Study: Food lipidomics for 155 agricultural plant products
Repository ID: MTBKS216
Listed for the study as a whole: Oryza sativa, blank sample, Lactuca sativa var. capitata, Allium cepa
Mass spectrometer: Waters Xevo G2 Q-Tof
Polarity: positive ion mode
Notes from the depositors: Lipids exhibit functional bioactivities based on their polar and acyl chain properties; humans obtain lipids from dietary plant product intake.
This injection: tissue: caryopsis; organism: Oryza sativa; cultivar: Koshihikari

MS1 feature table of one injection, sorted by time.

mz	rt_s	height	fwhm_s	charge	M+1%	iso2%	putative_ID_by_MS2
921.750	464	5.6e3	10	-	-	-
931.804	464	4.0e3	10	1	71	43
957.822	465	4.0e3	10	1	82	-
895.731	465	3.7e3	10	-	-	-
227.127	465	1.9e3	6	-	-	-
842.718	468	2.8e4	6	1	52	15	TG 50:5, C53H92O6 [M+NH4]+
392.287	469	3.3e3	78	-	-	-
922.752	469	2.4e3	7	-	-	-
836.648	470	2.3e3	6	1	44	18
708.625	471	3.2e3	7	1	42	-
767.673	471	2.0e3	7	-	-	-
193.145	471	1.9e3	12	-	-	-
792.704	474	2.1e4	6	-	-	-
866.782	474	5.9e3	7	-	-	-
794.708	474	3.5e3	5	-	-	-
228.195	474	1.9e3	23	-	-	-
868.736	475	1.8e4	10	1	59	-	TG 52:6, C55H94O6 [M+NH4]+
922.780	476	3.9e3	9	-	-	-
894.756	478	3.8e5	6	1	61	22
892.796	478	3.2e4	6	1	66	-
935.783	478	1.8e4	6	1	69	-
899.713	478	1.4e4	9	1	57	23
915.686	478	6.6e3	8	1	69	-
908.776	478	4.2e3	7	-	-	-
965.797	478	2.3e3	9	-	-	-
964.820	478	2.0e3	8	-	-	-
937.803	480	4.1e3	9	-	-	-
918.813	481	4.8e4	6	1	63	24	C57H108NO7+
856.741	481	1.1e4	6	-	-	-
924.776	481	2.0e3	9	-	-	-
818.724	483	1.2e4	13	1	57	18
920.793	483	2.1e3	13	-	-	-
844.740	484	2.3e5	7	1	59	19	TG 50:4, C53H94O6 [M+NH4]+
885.767	484	1.2e4	7	1	71	-
849.696	484	1.1e4	5	1	63	23
865.669	484	5.3e3	7	-	-	-
882.756	484	3.0e3	8	1	62	-
858.754	486	3.7e3	8	-	-	-
914.777	486	2.4e3	11	1	85	-
806.728	487	3.0e3	6	-	-	-
875.712	489	9.7e3	5	1	57	9
891.682	489	3.9e3	7	-	-	-
768.706	489	3.2e3	10	1	46	-
710.644	491	4.5e3	7	1	47	17
870.755	492	3.7e5	8	1	62	20	TG 52:5, C55H96O6 [M+NH4]+
911.783	492	1.9e4	8	1	57	19	C57H103N2O6+
918.701	492	3.4e3	13	-	-	-
986.841	492	2.4e3	12	-	-	-
896.771	494	2.3e6	9	1	60	18	TG 54:6, C57H98O6 [M+NH4]+
937.798	494	6.7e4	9	1	68	26	C59H105N2O6+
897.665	494	2.9e4	12	-	-	-
897.922	494	8.3e3	7	-	-	-
1012.856	494	5.1e3	9	1	82	26
795.728	494	3.4e3	13	1	33	-
985.638	494	3.3e3	9	-	-	-
910.789	496	5.9e3	10	-	-	-
925.805	496	4.3e3	14	1	40	-
967.808	496	3.7e3	9	1	55	-
952.818	496	3.2e3	12	-	-	-
945.836	496	3.0e3	8	1	38	-
942.813	496	2.4e3	8	-	-	-
903.733	496	2.2e3	9	-	-	-
896.476	496	2.1e3	12	-	-	-
901.728	498	1.2e4	12	-	-	-
917.700	498	5.9e3	9	-	-	-
832.739	498	5.6e3	12	1	49	-
944.821	498	4.4e3	18	-	-	-
820.739	500	1.7e5	8	1	55	18	TG 48:2, C51H94O6 [M+NH4]+
858.755	500	1.8e4	10	1	63	-	TG 51:4, C54H96O6 [M+NH4]+
834.751	500	2.6e3	8	1	44	-
884.770	502	1.6e4	12	-	-	-
861.770	502	1.1e4	8	1	53	-
860.770	502	5.8e3	14	-	-	-
921.826	502	3.7e3	6	-	-	-
841.672	502	2.5e3	8	-	-	-
846.755	504	3.6e5	8	1	60	19	TG 50:3, C53H96O6 [M+NH4]+
887.782	504	2.0e4	10	1	51	-
917.799	504	3.7e3	8	-	-	-
962.840	504	3.2e3	8	-	-	-
946.852	504	2.1e3	14	-	-	-
808.738	504	1.9e3	16	1	75	-
890.798	504	1.9e3	12	-	-	-
886.770	508	3.7e3	16	-	-	-
872.770	510	3.2e6	8	1	59	17
913.798	510	7.5e4	8	1	68	24	C57H105N2O6+
873.659	510	4.3e4	6	-	-	-
875.099	510	1.4e4	8	-	-	-
877.725	510	7.2e3	12	-	-	-
989.858	510	4.3e3	8	-	-	-
963.642	510	3.9e3	10	-	-	-
1002.870	510	3.6e3	8	-	-	-
928.827	510	2.3e3	6	-	-	-
898.785	514	3.5e6	10	1	63	19	TG 54:5, C57H100O6 [M+NH4]+
899.676	514	4.9e4	6	-	-	-
901.139	514	2.8e4	6	-	-	-
899.115	514	2.2e4	6	-	-	-
899.027	514	4.6e3	8	-	-	-
939.813	516	7.7e4	14	1	64	21	C59H107N2O6+
898.595	516	1.3e4	10	3	151	-
926.811	516	7.4e3	12	1	49	26
